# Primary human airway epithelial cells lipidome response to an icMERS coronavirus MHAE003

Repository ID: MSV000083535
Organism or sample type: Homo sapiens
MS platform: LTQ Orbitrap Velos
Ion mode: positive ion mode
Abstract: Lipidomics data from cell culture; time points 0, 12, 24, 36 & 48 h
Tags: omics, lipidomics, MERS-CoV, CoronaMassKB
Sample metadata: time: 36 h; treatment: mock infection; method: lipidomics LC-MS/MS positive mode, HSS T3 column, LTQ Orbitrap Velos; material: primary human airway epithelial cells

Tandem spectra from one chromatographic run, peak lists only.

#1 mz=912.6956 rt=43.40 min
trace: m/z 387.357	895.860
major: m/z 227.177
dominant: m/z 255.213

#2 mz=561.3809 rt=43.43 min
trace: m/z 337.285	448.471	472.703	501.500	516.490	518.650	524.962	525.624	526.596	529.614
minor: m/z 449.487	503.505	504.664	505.546	515.606	544.594
major: m/z 542.577
dominant: m/z 543.591

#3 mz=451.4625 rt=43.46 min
trace: m/z 157.091	377.396	391.368	415.455	423.494
minor: m/z 123.021	378.414	395.336	434.470
major: m/z 99.078	140.099	155.133
dominant: m/z 433.471

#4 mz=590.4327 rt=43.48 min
minor: m/z 106.908	132.868	135.081	156.909	165.091	177.943	247.760	284.886	300.027	383.285	409.463	507.151	523.769	583.927
major: m/z 247.206	291.231	447.264
dominant: m/z 133.086

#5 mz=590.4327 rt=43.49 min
trace: m/z 478.479	479.411	505.540	527.549	529.475	530.599	535.370	554.641	555.574	560.577
minor: m/z 503.387	531.640	532.525	545.542	571.615
major: m/z 534.223
dominant: m/z 572.615	573.527

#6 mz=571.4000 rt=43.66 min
trace: m/z 482.575	486.362	497.492	511.520	514.480	526.449	527.477	535.639	539.571	563.143
minor: m/z 267.330	299.352	371.369	513.611	515.465	554.523
major: m/z 552.636
dominant: m/z 553.651

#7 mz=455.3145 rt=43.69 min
trace: m/z 189.127	217.166	287.223	353.425	395.351	397.371	411.342	438.430
minor: m/z 140.127	245.172	385.381	398.311	399.336	410.463	422.467	423.477
major: m/z 413.416
dominant: m/z 437.465

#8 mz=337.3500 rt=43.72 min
trace: m/z 193.180	245.241	281.264	301.366
minor: m/z 81.072	95.099	97.083	109.048	111.076	123.074	137.053	151.149	165.165	249.216	263.315	267.281	291.354
dominant: m/z 319.302

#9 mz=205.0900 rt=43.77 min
trace: m/z 146.160	164.081	188.836	200.998
minor: m/z 108.073	135.152	147.064	159.203	161.208	163.178	188.192	198.177
dominant: m/z 149.097	187.143

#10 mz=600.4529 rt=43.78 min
minor: m/z 287.316	315.378	360.063	377.319	414.503	428.454	487.478	502.493	540.579	543.471	544.449	558.469	581.695
major: m/z 286.342	314.348	513.405	583.553
dominant: m/z 582.608

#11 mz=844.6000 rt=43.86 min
trace: m/z 199.169	264.268	284.023	576.460
minor: m/z 227.200	562.491
major: m/z 283.019
dominant: m/z 184.073

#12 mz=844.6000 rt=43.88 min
trace: m/z 184.134	283.147	562.508	584.739	690.731	724.723	784.665
minor: m/z 730.619	759.673	808.782	810.842	827.623
dominant: m/z 659.741	826.731

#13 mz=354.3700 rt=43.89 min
trace: m/z 282.276	284.304	291.292	304.318
minor: m/z 309.275	336.366
major: m/z 175.065	322.315	337.291
dominant: m/z 103.072	296.327

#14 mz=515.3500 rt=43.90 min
trace: m/z 402.226	403.233
minor: m/z 458.290	515.356
dominant: m/z 459.293

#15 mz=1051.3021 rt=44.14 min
minor: m/z 323.293	495.523	540.873	590.662	904.618	921.797	928.682	972.526
major: m/z 839.837	845.825	940.006	953.850	963.588	966.498	984.882	1034.225	1034.897
dominant: m/z 1033.557

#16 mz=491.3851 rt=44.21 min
trace: m/z 417.469	445.529	455.498	460.493	463.488	474.404
minor: m/z 431.386	433.458	435.107	461.446	472.569
dominant: m/z 473.489

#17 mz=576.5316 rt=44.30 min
trace: m/z 309.282	558.690
minor: m/z 352.297	421.452	465.429
dominant: m/z 464.464

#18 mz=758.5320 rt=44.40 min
trace: m/z 281.052	429.143	699.624
minor: m/z 503.161	740.594
major: m/z 184.041	617.613
dominant: m/z 573.583

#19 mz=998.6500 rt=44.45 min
trace: m/z 265.098	375.266	492.954	512.663	811.690	822.233	835.723	853.564	860.020	911.805	941.814	963.620
minor: m/z 493.704	494.680	836.690	866.833	878.765
dominant: m/z 980.834

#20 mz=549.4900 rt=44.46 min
trace: m/z 265.250	493.982
minor: m/z 531.565
dominant: m/z 493.306

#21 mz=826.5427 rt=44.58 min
trace: m/z 314.340	522.430	544.393	685.538	714.780	739.597	741.670	749.640	752.802	767.693	768.632	783.127	792.742	809.974
minor: m/z 641.695
dominant: m/z 183.990	808.671

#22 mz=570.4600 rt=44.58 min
trace: m/z 311.294	312.298	328.321	329.324	395.371
minor: m/z 124.120	370.358
major: m/z 123.117	368.352	570.463
dominant: m/z 369.355

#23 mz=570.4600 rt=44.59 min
minor: m/z 370.375
dominant: m/z 369.413

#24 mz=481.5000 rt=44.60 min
trace: m/z 481.502
major: m/z 141.147
dominant: m/z 140.143

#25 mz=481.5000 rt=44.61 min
trace: m/z 463.548	466.547
major: m/z 141.159
dominant: m/z 140.154

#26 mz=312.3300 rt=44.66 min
trace: m/z 149.161	164.191	165.085	202.219	213.074	214.256	266.319	269.239	270.203
minor: m/z 121.101	136.092	192.234	238.246	252.233	256.298	276.237	295.344
dominant: m/z 294.263

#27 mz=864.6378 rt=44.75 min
trace: m/z 485.312	487.391	515.456	805.647	846.918
minor: m/z 847.709
dominant: m/z 227.180	255.216

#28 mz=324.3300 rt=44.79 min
trace: m/z 81.078	85.080	140.134	198.240	207.139	226.173	240.273
minor: m/z 109.111	212.210	254.314	264.271	266.328	268.300	307.180
major: m/z 282.203	305.369
dominant: m/z 279.082	306.300

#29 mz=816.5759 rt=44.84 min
trace: m/z 433.261	434.388	534.396	704.609	758.704	780.700	782.659
minor: m/z 184.116	462.522	476.570	654.707	675.700	799.788
major: m/z 264.326	798.728
dominant: m/z 474.504	492.570	631.645

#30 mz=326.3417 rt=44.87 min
trace: m/z 190.877	228.186	242.230	270.235	280.242	285.301
minor: m/z 266.167	284.262	294.253
major: m/z 309.287
dominant: m/z 308.372

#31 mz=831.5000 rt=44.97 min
trace: m/z 589.636
major: m/z 549.557	571.546
dominant: m/z 283.011

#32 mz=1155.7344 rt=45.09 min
major: m/z 529.243	594.233	615.558	677.528	718.422	726.816	807.644	833.633	914.050	995.556	1013.764	1017.097	1096.507	1097.592	1123.928
dominant: m/z 827.771	1095.712	1137.806

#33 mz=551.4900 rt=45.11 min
minor: m/z 123.079	135.132	137.085	219.209	220.221	293.253	294.293	476.557	477.563	494.732	495.443	532.689
major: m/z 240.249	491.557	533.574
dominant: m/z 237.215	238.239	239.241

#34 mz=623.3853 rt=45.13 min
trace: m/z 399.135
minor: m/z 567.323
major: m/z 455.198
dominant: m/z 511.260

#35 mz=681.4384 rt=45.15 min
trace: m/z 342.328	593.674
minor: m/z 184.061	227.279	425.409	607.613	621.581	623.730	624.690	625.620	662.629	664.620
major: m/z 340.418	341.324	423.340	569.555	663.646
dominant: m/z 424.372

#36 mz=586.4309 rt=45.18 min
trace: m/z 473.483	513.167	514.626	523.522	528.437	529.430	551.603
minor: m/z 340.399	341.401	474.429	526.540	541.313	550.641	567.586
major: m/z 320.125	530.509	569.467
dominant: m/z 568.573

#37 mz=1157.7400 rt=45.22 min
trace: m/z 284.267
minor: m/z 227.201	283.263
major: m/z 256.235
dominant: m/z 255.232

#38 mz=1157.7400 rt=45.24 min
trace: m/z 284.296	299.309	387.467	886.820
minor: m/z 283.311	1141.045
major: m/z 256.228
dominant: m/z 255.290

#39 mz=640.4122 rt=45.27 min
trace: m/z 515.279	538.531	542.496	559.661	564.695	605.579
minor: m/z 326.347	550.693	568.672	577.569	580.595	582.667	596.762	604.695	621.984
major: m/z 584.276
dominant: m/z 622.651	623.533

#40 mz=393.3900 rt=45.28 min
trace: m/z 309.348
minor: m/z 376.352
dominant: m/z 375.449

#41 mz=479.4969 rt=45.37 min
trace: m/z 421.431	433.520	460.534	462.486
minor: m/z 405.491	423.339	434.440
major: m/z 461.509
dominant: m/z 140.095

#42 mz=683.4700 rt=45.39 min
trace: m/z 371.346	529.837	674.789
minor: m/z 314.322	552.692	570.805	571.668	609.643	623.674	624.595	625.693	626.568	627.615	647.724	666.587
major: m/z 664.782
dominant: m/z 370.448	665.727

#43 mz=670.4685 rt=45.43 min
trace: m/z 267.268	331.130	387.192	395.316	513.266	569.330
minor: m/z 105.033	111.044	413.326
major: m/z 129.054
dominant: m/z 91.054

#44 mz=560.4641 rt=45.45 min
trace: m/z 138.032	388.362	389.373	444.434	501.529	541.642	543.442
minor: m/z 251.165	500.488	542.521
major: m/z 486.523
dominant: m/z 363.365	448.408

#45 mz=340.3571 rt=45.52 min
trace: m/z 102.122	298.372
dominant: m/z 283.302

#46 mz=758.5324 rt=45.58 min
trace: m/z 281.034	429.139	503.221	699.698
minor: m/z 740.668
major: m/z 184.053	617.616
dominant: m/z 573.624

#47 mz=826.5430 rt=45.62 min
trace: m/z 560.486	643.655	724.697	725.627	770.692	771.566
minor: m/z 512.583	641.601	685.630	714.776	739.484	741.551	767.641	783.679	792.571	809.573
dominant: m/z 183.986	808.684

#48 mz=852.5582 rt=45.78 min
trace: m/z 569.251	697.557	779.698	794.736	820.912
minor: m/z 184.113	592.562	646.490	665.532	667.746	740.813	765.689	792.770	816.640	835.588
major: m/z 793.685
dominant: m/z 286.930	834.648

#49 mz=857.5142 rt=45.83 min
trace: m/z 615.570
major: m/z 575.525	597.554
dominant: m/z 282.963

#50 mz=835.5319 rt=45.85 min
minor: m/z 473.343	479.392	481.347	543.635	553.383	650.794	693.786	697.729	761.604	775.862	804.000	818.868
major: m/z 499.240	575.625	748.758	776.788	817.806
dominant: m/z 750.711

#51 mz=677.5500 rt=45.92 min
minor: m/z 185.077	186.077
dominant: m/z 184.073

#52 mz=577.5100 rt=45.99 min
minor: m/z 135.063	149.104	219.202	220.214	247.227	248.200	293.233	294.259	464.551	503.522
major: m/z 238.203	321.294	322.294	502.566	559.582
dominant: m/z 237.210	265.257	266.242

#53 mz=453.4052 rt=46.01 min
trace: m/z 396.416	408.462
minor: m/z 96.062	435.475
major: m/z 397.349
dominant: m/z 380.391

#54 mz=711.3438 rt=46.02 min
trace: m/z 337.398	575.607	692.958
minor: m/z 475.352
dominant: m/z 694.359

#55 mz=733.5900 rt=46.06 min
trace: m/z 521.944	547.631	550.644	603.684	616.831	639.680	677.652	697.866	716.717
minor: m/z 185.121	549.697	715.004
major: m/z 548.616	592.637	715.804
dominant: m/z 184.053	657.485	675.586

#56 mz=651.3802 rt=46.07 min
trace: m/z 149.113	529.401
minor: m/z 177.105	363.221	445.301
major: m/z 419.270	475.344
dominant: m/z 595.410

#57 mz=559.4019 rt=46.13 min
trace: m/z 485.381	499.584	513.583	514.567	523.587
minor: m/z 540.644	542.527
major: m/z 503.567
dominant: m/z 502.775	541.543

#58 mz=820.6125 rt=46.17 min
trace: m/z 802.741
major: m/z 803.703
dominant: m/z 227.206	255.225

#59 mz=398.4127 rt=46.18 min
trace: m/z 338.327	343.037	352.390
minor: m/z 341.283	353.420	381.421
major: m/z 368.436
dominant: m/z 342.278	380.456

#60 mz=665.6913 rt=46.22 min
minor: m/z 609.546	647.677
dominant: m/z 340.389

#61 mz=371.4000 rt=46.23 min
trace: m/z 268.950	310.996	315.308	329.007	353.043
minor: m/z 116.968
dominant: m/z 195.036

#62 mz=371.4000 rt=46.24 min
trace: m/z 147.135	241.204	287.130	354.252
minor: m/z 129.034	171.148	203.179	283.208	295.098	301.331	311.250	314.318
major: m/z 194.985	259.141	353.189
dominant: m/z 315.286	329.019	355.099

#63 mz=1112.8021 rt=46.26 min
major: m/z 255.231
dominant: m/z 227.200	283.263

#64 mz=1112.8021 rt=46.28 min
minor: m/z 227.194	1095.855
major: m/z 255.183
dominant: m/z 283.222

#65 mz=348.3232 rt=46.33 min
trace: m/z 110.140	216.983	222.268	257.171	320.370	342.021
minor: m/z 123.016	135.904	154.095	235.185	263.326	285.227	288.275	292.111	313.291	340.346
major: m/z 331.264
dominant: m/z 330.349

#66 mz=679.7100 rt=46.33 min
minor: m/z 187.081	340.357
major: m/z 185.077	186.077
dominant: m/z 184.073

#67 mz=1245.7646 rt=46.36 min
minor: m/z 588.421	691.758	750.003	823.580	955.130	989.288	1088.183	1102.850	1132.136	1182.680	1186.324	1203.618	1227.959
major: m/z 1086.997	1116.005	1134.065
dominant: m/z 1042.931	1104.030

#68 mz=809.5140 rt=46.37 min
minor: m/z 384.459	568.518	572.648	600.636	622.813	697.768	763.802	773.741	775.679	792.564
major: m/z 184.054	624.604	749.882	751.596
dominant: m/z 668.803	724.614	750.727	791.688

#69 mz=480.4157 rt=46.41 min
trace: m/z 123.092	210.188	449.524	450.706
minor: m/z 417.514	423.434
major: m/z 424.438	461.531	463.549
dominant: m/z 140.165	462.545

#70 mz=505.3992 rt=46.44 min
trace: m/z 431.346	445.428	447.532	459.562
minor: m/z 448.407
major: m/z 449.353
dominant: m/z 487.497

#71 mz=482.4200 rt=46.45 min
trace: m/z 435.504	447.458
minor: m/z 464.696
major: m/z 434.531
dominant: m/z 465.491

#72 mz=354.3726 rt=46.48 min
trace: m/z 267.127	308.318	318.302	326.400
minor: m/z 312.376
major: m/z 175.077	336.353	337.268
dominant: m/z 103.070

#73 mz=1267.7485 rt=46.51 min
trace: m/z 730.371
minor: m/z 903.802	1065.843
dominant: m/z 902.797	1064.835

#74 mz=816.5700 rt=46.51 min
trace: m/z 185.077	236.236	476.481
minor: m/z 252.268	282.279
dominant: m/z 184.073	264.268
